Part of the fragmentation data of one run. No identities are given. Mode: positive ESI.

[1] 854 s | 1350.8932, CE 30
367.8652,2.2 / 685.4356,32.9 / 686.2842,2.9 / 686.4385,100.0 / 686.5903,3.4 /
687.4415,83.7 / 688.4456,30.8 / 806.5728,2.1

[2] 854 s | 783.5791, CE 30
118.1136,16.2 / 118.1224,100.0 / 119.1262,53.6 / 184.0737,38.3 / 642.5510,83.3

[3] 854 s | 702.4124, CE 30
89.0597,90.3 / 119.9747,25.7 / 123.1170,42.1 / 133.0856,45.6 / 177.1130,40.4 /
190.1548,27.6 / 202.1077,32.2 / 216.1228,69.8 / 274.7282,30.2 / 340.3217,100.0 /
702.4131,60.4

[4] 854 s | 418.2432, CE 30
57.0452,83.8 / 121.1012,88.9 / 232.9667,91.9 / 375.2968,100.0

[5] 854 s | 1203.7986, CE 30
235.3552,76.2 / 888.3362,100.0

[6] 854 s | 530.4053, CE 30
58.0761,91.2 / 74.9050,83.3 / 80.9174,89.6 / 82.0589,83.7 / 85.1017,99.5 /
112.9076,97.8 / 127.9837,92.4 / 151.1974,88.7 / 156.0683,80.7 / 203.0664,83.3 /
210.8091,85.8 / 264.8668,81.1 / 286.3540,92.0 / 311.1948,81.5 / 325.3633,90.0 /
360.2522,87.2 / 360.9238,94.6 / 368.1446,91.3 / 382.3269,79.2 / 387.7613,83.2 /
389.9879,81.5 / 406.3736,83.6 / 444.0738,88.7 / 452.2874,95.9 / 497.2770,88.9 /
502.1695,87.6 / 517.8876,100.0 / 526.4135,93.6

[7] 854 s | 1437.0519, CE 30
184.0733,100.0 / 402.9318,25.0 / 577.5146,37.6 / 687.6557,26.9 / 774.5513,28.0

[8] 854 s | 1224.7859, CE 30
149.9732,100.0 / 167.9997,68.4 / 308.2220,74.5 / 412.4315,98.1

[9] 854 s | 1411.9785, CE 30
184.0742,100.0 / 262.2728,75.2 / 602.2083,92.0 / 965.7435,74.7

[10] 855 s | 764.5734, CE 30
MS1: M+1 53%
102.1277,100.0

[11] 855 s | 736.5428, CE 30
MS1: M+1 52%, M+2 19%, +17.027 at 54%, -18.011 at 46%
109.0379,23.0 / 184.0362,24.3 / 398.9177,26.3 / 495.2669,100.0 / 541.1508,24.6 /
551.3295,89.3 / 607.3965,91.3 / 663.4471,51.2

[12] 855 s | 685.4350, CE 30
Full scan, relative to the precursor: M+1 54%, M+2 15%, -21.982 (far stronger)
76.1597,5.6 / 685.4349,100.0

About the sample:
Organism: Caenorhabditis elegans
Acquired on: Thermo Orbitrap ID-X Tribrid
Time: day 1 adult
Genotype: osm-8(dr170) mutant
Method: positive mode lipidomics, C18
Material: whole worms (day 1 adults)
Medium: NGM plates with OP50, 51 mM NaCl
Run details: sample source: C.Elegans tissue
Title: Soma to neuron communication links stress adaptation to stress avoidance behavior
